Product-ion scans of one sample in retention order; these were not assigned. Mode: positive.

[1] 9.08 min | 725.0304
115.1132   46, 117.0923   31, 173.1546   100, 174.1572   13, 175.1338   14, 185.1349   11, 214.1560   12, 231.1964   28, 232.1986   7, 233.1743   21, 289.2372   10, 291.2178   6, 311.2208   8, 369.2614   10, 371.2401   17, 387.2723   7, 427.3031   7, 429.2837   15, 485.3448   9, 487.3246   9, 543.3885   6, 545.3665   6.

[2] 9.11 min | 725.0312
115.1133   53, 117.0924   32, 173.1546   100, 174.1579   10, 175.1340   15, 185.1347   14, 214.1563   12, 231.1964   38, 232.1984   6, 233.1757   19, 289.2379   12, 311.2192   10, 347.2791   6, 369.2624   12, 371.2418   14, 387.2722   8, 427.3029   8, 429.2826   15, 445.3141   8, 485.3439   7, 487.3240   9, 543.3856   6.

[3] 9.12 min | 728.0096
115.1130   3, 117.0923   2, 173.1547   7, 174.1577   1, 185.1347   1, 214.1561   2, 231.1959   2, 243.1764   1, 289.2379   1, 311.2198   1, 369.2618   1, 371.2409   1, 387.2716   1, 427.3038   1, 429.2818   1, 445.3144   1, 485.3436   1, 487.3260   1, 543.3856   1, 728.0103   100.

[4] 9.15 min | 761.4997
84.0506   3, 101.0717   5, 115.1109   5, 117.0925   3, 125.1000   4, 175.1415   4, 179.1055   4, 231.1914   5, 235.1322   4, 283.2646   8, 284.2630   4, 286.3029   3, 297.2798   4, 367.2126   6, 369.1895   3, 473.2914   4, 727.5057   90, 728.0069   100, 728.5104   34, 728.8769   4, 729.0086   12, 758.4978   7.

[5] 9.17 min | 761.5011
85.0688   4, 100.1128   6, 101.0730   11, 124.0886   4, 173.0963   4, 189.1241   5, 261.2474   4, 277.1347   4, 283.2646   7, 411.1781   5, 727.5061   100, 728.0073   85, 728.5087   25, 729.0012   14, 729.5047   6, 729.5635   4, 730.0029   7, 757.5176   5, 758.0238   6, 759.4518   5, 759.5427   7, 759.5762   7.

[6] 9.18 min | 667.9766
87.0454   14, 117.1087   7, 133.0876   15, 144.0835   7, 233.1242   7, 234.1896   10, 243.1605   7, 258.9960   7, 283.2677   13, 309.2779   42, 310.2812   21, 311.1405   7, 311.2955   100, 312.2994   31, 313.3042   8, 333.1841   9, 421.2406   10, 551.2933   8, 572.4243   7, 658.3704   8, 664.6179   7, 665.6129   8.

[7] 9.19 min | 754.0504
115.0768   23, 115.1120   26, 117.0914   38, 133.1045   12, 159.1243   12, 173.1540   100, 175.1374   19, 214.1651   16, 231.1948   28, 232.2025   16, 233.1747   12, 289.2360   15, 343.1896   15, 347.2742   14, 387.2707   14, 427.2401   15, 429.2843   25, 503.3574   13, 727.5039   62, 728.0093   24, 728.4934   20, 751.6027   34.

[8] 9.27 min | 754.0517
115.1133   45, 117.0924   25, 173.1547   100, 174.1576   11, 175.1340   13, 185.1347   16, 214.1553   15, 231.1957   36, 232.1989   6, 233.1752   17, 243.1762   7, 289.2379   10, 311.2198   6, 347.2782   6, 369.2613   10, 371.2409   9, 427.3038   7, 429.2835   14, 445.3129   6, 485.3438   6, 487.3246   9, 543.3868   6.

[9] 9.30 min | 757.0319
115.1130   4, 117.0924   1, 173.1550   8, 174.1580   1, 185.1351   2, 214.1560   2, 231.1961   2, 243.1777   1, 289.2381   1, 311.2207   1, 369.2619   2, 371.2405   1, 387.2722   1, 427.3033   1, 429.2812   2, 445.3130   1, 485.3435   1, 487.3243   1, 543.3859   1, 601.4272   1, 679.4603   1, 757.0323   100.

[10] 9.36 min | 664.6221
87.0452   4, 97.1038   3, 110.1026   3, 123.1163   5, 227.1981   4, 267.1206   3, 269.7283   4, 283.2646   8, 307.2618   4, 309.2776   100, 310.2823   19, 311.2930   97, 312.2962   37, 313.3020   4, 335.1823   4, 339.3222   4, 349.2245   4, 354.3453   5, 495.2683   4, 662.5663   4, 662.6105   6, 664.6191   15.

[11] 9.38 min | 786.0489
115.1131   4, 117.0932   3, 133.0866   5, 173.1538   28, 174.1555   3, 175.1330   4, 214.1526   4, 231.1961   8, 313.1992   3, 369.2643   3, 371.2383   4, 387.2647   4, 427.3048   4, 429.2831   5, 487.3244   4, 503.3537   3, 505.3476   3, 543.3860   4, 679.4551   3, 756.5229   3, 757.0249   4, 786.0480   100.

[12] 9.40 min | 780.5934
115.1129   37, 117.0926   33, 173.1547   100, 174.1576   13, 175.1336   20, 214.1571   5, 231.1951   35, 233.1756   25, 255.1569   6, 289.2376   12, 291.2139   6, 311.2173   10, 347.2800   6, 369.2648   5, 371.2423   12, 387.2687   5, 427.3032   10, 429.2832   11, 445.3159   7, 485.3448   8, 503.3581   6, 659.4703   5.

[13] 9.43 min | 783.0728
115.1134   35, 117.0923   22, 173.1549   100, 174.1580   9, 175.1340   13, 185.1345   14, 214.1560   15, 231.1956   34, 232.1994   6, 233.1754   23, 243.1783   5, 289.2384   10, 311.2198   7, 313.1983   5, 347.2795   7, 369.2625   10, 371.2405   11, 387.2711   6, 429.2827   12, 445.3136   5, 485.3455   6, 487.3243   5.

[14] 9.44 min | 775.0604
115.0765   7, 115.1138   30, 117.0925   37, 173.1536   100, 174.1588   13, 175.1349   19, 231.1959   19, 232.2009   9, 233.1756   19, 255.1550   14, 289.2386   9, 291.2158   10, 311.2177   10, 369.2595   12, 371.2424   12, 387.2729   9, 427.3033   8, 429.2857   26, 445.3140   17, 487.3253   7, 543.3829   9, 659.4614   7.

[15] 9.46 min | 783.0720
115.1129   51, 117.0923   28, 173.1545   100, 174.1575   11, 175.1342   14, 185.1351   14, 214.1557   22, 231.1961   39, 233.1755   19, 243.1757   9, 255.1560   6, 289.2374   12, 311.2195   8, 347.2783   8, 369.2610   12, 371.2406   14, 387.2706   6, 427.3039   8, 429.2817   17, 445.3148   6, 487.3231   8, 543.3867   6.

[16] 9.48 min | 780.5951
115.1130   37, 117.0924   26, 173.1547   100, 174.1581   8, 175.1339   15, 185.1352   7, 214.1559   7, 231.1962   28, 232.1992   4, 233.1759   20, 289.2371   9, 291.2177   4, 311.2196   5, 347.2798   4, 369.2617   7, 371.2402   9, 387.2725   5, 427.3051   4, 429.2822   10, 445.3132   4, 485.3437   4, 487.3253   6.

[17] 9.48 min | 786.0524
115.1132   3, 116.1168   1, 117.0924   1, 173.1548   9, 174.1583   1, 185.1350   2, 214.1562   3, 231.1960   3, 243.1759   1, 289.2381   1, 311.2199   1, 369.2601   1, 371.2414   1, 387.2721   1, 427.3029   1, 429.2829   2, 445.3139   1, 485.3457   1, 487.3234   1, 503.3562   1, 543.3896   1, 786.0526   100.

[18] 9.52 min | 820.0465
97.1046   7, 148.1133   6, 201.1774   7, 274.1929   6, 294.1677   6, 410.2712   6, 429.2834   6, 457.1985   6, 496.3533   7, 539.3389   6, 660.6083   6, 768.5098   6, 785.5519   76, 786.0479   100, 786.5552   32, 787.0560   21, 787.5547   7, 790.7118   6, 816.0720   7, 816.5842   9, 817.6400   7, 818.4100   11.

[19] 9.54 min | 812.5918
115.1137   71, 117.0929   55, 147.0438   16, 157.1237   20, 159.1408   18, 167.0542   25, 173.1550   100, 174.1595   26, 175.1327   35, 203.1620   15, 214.1537   17, 231.1978   31, 233.1757   44, 289.2387   24, 347.2795   18, 369.2583   16, 371.2312   21, 427.3008   17, 429.2794   19, 487.3251   18, 785.5456   45, 786.0546   38.

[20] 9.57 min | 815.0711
115.1144   7, 117.0927   3, 173.1543   19, 174.1588   3, 185.1332   3, 231.1965   9, 233.1748   3, 255.1540   3, 289.2379   3, 311.2201   4, 313.2018   3, 369.2638   3, 371.2395   4, 387.2738   3, 429.2809   3, 430.2875   3, 445.3137   3, 485.3502   3, 487.3235   3, 601.4262   4, 785.5487   3, 815.0722   100.

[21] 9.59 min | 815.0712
115.1129   7, 117.0927   3, 173.1547   21, 174.1577   3, 185.1342   5, 214.1560   5, 231.1944   7, 233.1749   3, 243.1775   2, 255.1569   3, 289.2382   3, 311.2180   2, 347.2778   1, 369.2611   4, 371.2410   4, 387.2715   2, 427.3018   2, 429.2816   3, 445.3162   2, 485.3443   2, 543.3834   2, 815.0713   100.

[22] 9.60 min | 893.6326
107.0863   6, 115.0768   5, 147.0171   5, 151.1129   8, 173.1484   8, 234.1824   5, 327.2542   19, 328.2537   8, 418.3203   5, 427.2647   5, 527.3910   11, 545.3389   6, 613.3766   5, 749.5173   12, 814.5650   24, 815.0701   20, 815.5743   9, 816.0740   11, 879.9836   5, 890.9345   5, 891.6509   6, 893.6302   100.

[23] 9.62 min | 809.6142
115.1129   36, 117.0921   29, 173.1544   100, 174.1578   8, 175.1333   15, 185.1349   7, 214.1556   6, 231.1960   40, 232.2000   6, 233.1745   21, 243.1768   5, 289.2367   12, 291.2153   5, 311.2186   5, 347.2791   7, 369.2613   9, 371.2389   11, 429.2804   11, 445.3147   5, 485.3439   5, 487.3250   5, 543.3878   5.

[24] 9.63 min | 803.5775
115.1134   30, 116.1168   7, 117.0921   37, 132.9897   7, 173.1543   100, 174.1580   11, 175.1334   13, 231.1955   23, 233.1762   13, 289.2388   11, 311.2170   12, 329.2297   6, 369.2599   10, 371.2441   14, 387.2710   6, 427.3049   9, 429.2853   8, 485.3420   13, 487.3221   9, 543.3810   11, 561.3982   7, 659.4745   6.

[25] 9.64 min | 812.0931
115.1131   34, 117.0924   26, 173.1546   100, 174.1585   12, 175.1340   14, 185.1355   17, 214.1556   16, 231.1961   36, 232.1980   6, 233.1749   16, 243.1761   10, 272.1968   5, 289.2376   9, 311.2201   7, 369.2609   10, 371.2405   12, 387.2719   7, 427.3032   6, 429.2823   13, 445.3140   6, 485.3435   6, 487.3253   8.

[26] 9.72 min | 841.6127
115.1115   58, 117.0922   37, 157.1231   14, 159.1378   14, 173.1558   100, 175.1358   18, 231.1970   45, 233.1734   38, 289.2384   16, 307.2505   13, 311.2238   14, 371.2386   18, 387.2679   12, 445.3123   14, 485.3384   18, 543.3824   14, 619.4324   12, 801.0240   12, 814.5663   53, 815.0675   42, 815.5750   20, 839.5583   13.

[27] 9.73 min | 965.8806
89.0620   34, 119.0532   77, 133.0868   51, 145.0691   27, 147.0485   47, 163.0793   46, 165.0568   17, 168.0588   20, 177.1145   18, 189.0970   34, 203.1248   13, 207.1039   100, 208.1095   24, 225.0411   25, 226.0396   13, 239.0947   29, 251.1304   38, 321.1694   15, 355.0686   24, 814.5889   13, 962.6510   14, 963.1494   21.

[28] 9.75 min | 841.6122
115.0776   13, 115.1134   44, 117.0915   35, 159.1372   9, 173.1541   100, 174.1564   21, 175.1334   12, 185.1346   9, 231.1953   58, 233.1748   18, 255.1542   9, 289.2373   12, 313.1940   10, 347.2771   12, 369.2586   9, 371.2422   11, 427.3025   9, 429.2818   21, 445.3120   11, 485.3462   9, 601.4285   8, 841.6177   12.

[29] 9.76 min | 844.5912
115.1134   8, 116.1168   5, 117.0907   8, 173.1548   25, 174.1578   5, 185.1346   6, 231.1957   22, 233.1738   5, 289.2392   5, 311.2170   6, 369.2635   8, 371.2426   5, 427.2987   7, 429.2808   7, 485.3442   6, 545.3672   5, 660.4680   5, 814.5725   6, 841.0991   4, 842.1215   6, 842.6508   5, 844.5923   100.

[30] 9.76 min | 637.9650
89.0596   5, 102.0660   4, 124.0773   4, 133.0845   4, 137.1273   5, 144.0738   4, 178.1152   4, 221.1380   5, 261.1409   4, 281.2460   9, 282.2496   4, 283.2635   100, 284.2659   20, 285.2721   5, 309.2790   44, 310.2785   10, 311.2934   52, 312.2979   9, 333.1877   5, 377.2062   4, 421.2267   4, 569.3167   5.

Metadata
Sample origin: Homo sapiens
Instrument: maXis
Sample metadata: method: reverse phase C18, ESI positive, maXis Impact HD; material: axilla skin swab; time: lab visit; clinical group: transplant recipients, chronic illness; extract: methanol 100%; treatment: immunosuppressant therapy after organ transplant; side: Right
Title: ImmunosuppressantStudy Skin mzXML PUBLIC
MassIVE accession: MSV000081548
